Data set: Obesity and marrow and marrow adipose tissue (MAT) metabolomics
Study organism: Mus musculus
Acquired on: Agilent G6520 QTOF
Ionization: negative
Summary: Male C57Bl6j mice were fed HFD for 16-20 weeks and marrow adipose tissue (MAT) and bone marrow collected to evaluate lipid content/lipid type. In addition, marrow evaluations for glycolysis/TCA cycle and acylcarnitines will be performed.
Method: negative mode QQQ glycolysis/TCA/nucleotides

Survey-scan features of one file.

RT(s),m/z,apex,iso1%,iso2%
1316,289.1,3.0e2,-,-
1317,309.1,6.1e2,-,-
1319,340.0,9.5e2,-,-
1320,504.3,6.0e2,-,-
1321,502.4,8.4e2,-,-
1321,473.2,5.5e2,-,-
1322,453.5,6.6e2,-,-
1322,542.0,5.4e2,-,-
1323,407.6,8.3e2,-,-
1323,852.1,8.1e2,-,-
1323,728.2,6.0e2,-,-
1323,155.9,4.5e2,-,-
1323,910.0,4.1e2,-,-
1323,353.9,3.7e2,-,-
1323,536.8,3.1e2,-,-
1324,512.0,9.9e2,47,-
1324,291.1,8.8e2,-,-
1324,541.5,8.8e2,-,-
1324,412.8,8.6e2,-,-
1324,846.1,6.9e2,-,-
1324,424.5,6.3e2,-,-
1324,272.9,5.4e2,-,-
1324,890.1,4.9e2,-,-
1324,809.5,3.4e2,-,-
1324,550.6,3.1e2,-,-
1325,134.0,7.7e2,-,-
1325,529.5,5.5e2,-,-
1325,472.3,4.6e2,-,-
1325,524.5,3.5e2,-,-
1326,463.5,6.6e2,-,-
1327,131.0,3.5e2,-,-
1327,550.8,3.4e2,-,-
1329,665.0,4.8e2,-,-
1330,530.3,6.8e2,-,-
1330,194.9,5.1e2,-,-
1330,111.0,4.6e2,-,-
1330,506.3,2.8e2,-,-
1331,792.1,5.0e2,-,-
1331,413.8,4.1e2,-,-
1331,475.3,3.4e2,-,-
1331,289.1,3.3e2,-,-
1331,673.2,3.1e2,-,-
1332,119.0,5.6e2,-,-
1332,531.3,5.6e2,-,-
1332,760.1,4.6e2,-,-
1332,491.3,4.5e2,-,-
1332,594.8,4.4e2,-,-
1332,270.9,4.3e2,-,-
1333,485.3,5.5e2,-,-
1333,395.6,4.6e2,-,-
1333,116.1,4.4e2,-,-
1333,408.2,4.4e2,-,-
1333,176.0,4.1e2,-,-
1333,486.2,4.0e2,-,-
1333,249.1,4.0e2,-,-
1333,275.0,3.3e2,-,-
1334,758.1,5.3e2,-,-
1334,419.2,3.9e2,-,-
1334,637.3,3.6e2,-,-
1334,449.3,3.6e2,-,-
1334,195.8,3.1e2,-,-
1335,798.1,7.2e2,-,-
1335,350.9,4.1e2,-,-
1335,746.1,4.0e2,-,-
1336,388.1,9.8e2,-,-
1336,275.0,3.9e2,-,-
1337,383.1,4.2e2,-,-
1337,500.0,3.5e2,-,-
1337,368.9,3.4e2,-,-
1340,578.8,3.3e2,-,-
1341,442.2,8.6e2,-,-
1341,59.0,7.8e2,-,-
1341,546.0,3.9e2,-,-
1341,173.1,3.0e2,-,-
1342,480.0,4.2e2,-,-
1343,542.0,5.3e2,-,-
1343,885.0,5.3e2,-,-
1343,249.1,3.4e2,-,-
1343,479.3,2.6e2,-,-
1344,353.9,3.3e2,-,-
1344,473.3,6.1e2,-,-
1344,362.1,4.4e2,-,-
1344,486.3,3.8e2,-,-
1344,176.0,3.2e2,-,-
1345,522.0,4.9e2,-,-
1346,449.3,4.3e2,-,-
1347,404.1,9.4e2,-,-
1349,502.3,3.9e2,-,-
1349,475.3,3.0e2,-,-
1350,59.0,4.9e2,-,-
1350,637.3,3.7e2,-,-
1352,332.9,4.4e2,-,-
1353,532.3,4.0e2,-,-
1354,119.0,6.0e2,-,-
1354,136.9,5.3e2,-,-
1354,214.9,5.1e2,-,-
1354,327.0,5.1e2,-,-
1354,261.1,3.8e2,-,-
1354,546.3,3.8e2,-,-
1354,199.8,2.8e2,-,-
